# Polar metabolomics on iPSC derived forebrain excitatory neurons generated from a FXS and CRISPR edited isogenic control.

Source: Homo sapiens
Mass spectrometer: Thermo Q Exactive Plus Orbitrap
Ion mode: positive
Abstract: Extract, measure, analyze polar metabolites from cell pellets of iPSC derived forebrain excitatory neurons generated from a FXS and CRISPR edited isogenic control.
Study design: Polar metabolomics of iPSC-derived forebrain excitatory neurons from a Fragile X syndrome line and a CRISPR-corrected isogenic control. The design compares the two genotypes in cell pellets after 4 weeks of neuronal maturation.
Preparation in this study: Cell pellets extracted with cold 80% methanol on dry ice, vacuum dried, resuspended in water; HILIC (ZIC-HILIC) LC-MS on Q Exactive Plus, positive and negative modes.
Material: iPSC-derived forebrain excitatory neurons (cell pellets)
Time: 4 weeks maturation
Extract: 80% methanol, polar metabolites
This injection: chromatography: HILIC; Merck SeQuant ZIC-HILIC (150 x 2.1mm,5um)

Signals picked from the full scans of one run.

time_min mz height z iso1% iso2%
1.87 750.543 1.2e6 1 53 -
1.87 708.511 1.1e6 1 57 13
1.87 790.560 1.0e6 1 42 41
1.87 794.568 7.6e5 1 51 -
1.87 801.552 7.3e5 1 53 17
1.87 778.574 6.2e5 1 42 -
1.87 219.174 5.6e5 1 22 -
1.87 487.297 5.4e5 1 38 -
1.89 663.453 9.7e6 1 45 11
1.89 680.480 3.8e6 1 47 12
1.89 768.553 2.4e6 1 48 23
1.89 752.558 1.3e6 1 49 29
1.89 766.537 1.2e6 1 42 -
1.89 724.528 8.4e5 1 42 17
1.89 796.584 6.8e5 1 57 -
1.89 538.520 6.5e5 1 34 -
1.89 545.456 6.3e5 1 35 -
1.89 654.332 5.6e5 1 34 -
1.89 73.717 5.0e5 - - -
1.92 810.600 5.4e6 1 49 -
1.92 836.616 1.3e6 1 59 -
1.92 744.553 7.8e5 1 39 -
1.92 834.600 7.5e5 1 58 -
1.92 718.538 5.8e5 1 38 -
1.94 760.585 2.9e7 1 46 13
1.94 758.569 1.2e7 1 46 -
1.94 786.600 8.5e6 1 48 -
1.94 782.569 6.5e6 1 48 -
1.94 808.585 4.4e6 1 51 -
1.94 784.584 4.4e6 1 48 -
1.94 338.341 3.1e6 1 23 -
1.94 84.509 1.4e6 - - -
1.94 746.569 9.6e5 - - -
1.94 81.394 8.5e5 - - -
1.94 838.630 7.2e5 1 46 23
1.94 84.620 6.6e5 - - -
1.94 806.569 6.2e5 1 51 -
1.94 84.285 6.1e5 - - -
1.94 746.605 5.3e5 1 46 -
1.94 772.585 4.8e5 1 43 -
1.96 732.554 1.7e7 1 44 -
1.96 730.538 3.9e6 1 45 -
1.96 756.553 1.9e6 1 49 -
1.96 780.553 1.3e6 1 45 -
1.96 704.523 1.0e6 1 49 -
1.96 300.199 1.0e6 2 39 -
1.96 754.537 5.3e5 1 56 -
1.99 706.538 4.0e6 1 42 12
1.99 393.286 3.8e6 1 24 4
1.99 444.332 2.0e6 1 25 -
1.99 488.358 1.1e6 1 30 -
1.99 449.312 8.6e5 1 27 -
1.99 728.522 5.5e5 1 41 -
2.01 734.569 1.4e7 1 42 12
2.01 376.259 2.4e6 1 22 -
2.01 400.306 2.0e6 1 22 -
2.01 356.279 1.9e6 1 20 -
2.01 184.073 1.1e6 - - -
2.01 536.165 6.2e5 1 41 37
2.01 81.618 6.2e5 - - -
2.01 352.321 5.4e5 - - -
2.01 378.212 5.4e5 - - -
2.01 284.295 5.2e5 - - -
2.04 105.070 4.5e6 1 10 -
2.04 432.238 3.8e6 1 29 4
2.04 267.123 2.8e6 1 19 -
2.04 119.049 1.9e6 1 8 -
2.04 369.170 8.6e5 1 19 -
2.04 118.065 8.2e5 - - -
2.04 237.112 8.2e5 - - -
2.04 415.211 7.2e5 1 29 -
2.04 281.102 7.0e5 - - -
2.04 311.185 6.3e5 - - -
2.04 109.101 4.9e5 - - -
2.06 387.180 3.0e7 1 23 3
2.06 404.206 8.9e6 1 26 4
2.06 121.065 2.0e6 1 8 -
2.06 91.055 8.3e5 - - -
2.06 402.248 5.1e5 - - -
2.06 334.186 5.0e5 - - -
2.06 265.107 4.8e5 - - -
2.08 136.062 5.8e6 1 6 -
2.08 530.324 3.3e6 1 33 -
2.08 283.118 2.7e6 1 15 -
2.08 219.138 2.6e6 1 14 -
2.08 243.183 2.3e6 2 31 -
2.08 532.340 1.1e6 1 27 -
2.08 403.175 8.8e5 1 34 -
2.08 111.081 5.1e5 - - -
2.08 420.202 4.9e5 - - -
2.11 470.143 1.3e8 1 20 3
2.11 703.574 4.2e6 1 40 11
2.11 316.212 2.9e6 1 14 -
2.11 731.606 1.2e6 1 52 -
2.11 298.186 1.0e6 - - -
2.11 528.309 9.3e5 1 35 -
2.11 401.159 8.9e5 1 23 -
2.11 97.065 7.9e5 - - -
2.13 206.104 2.1e7 1 10 -
2.13 136.062 7.0e6 1 5 -
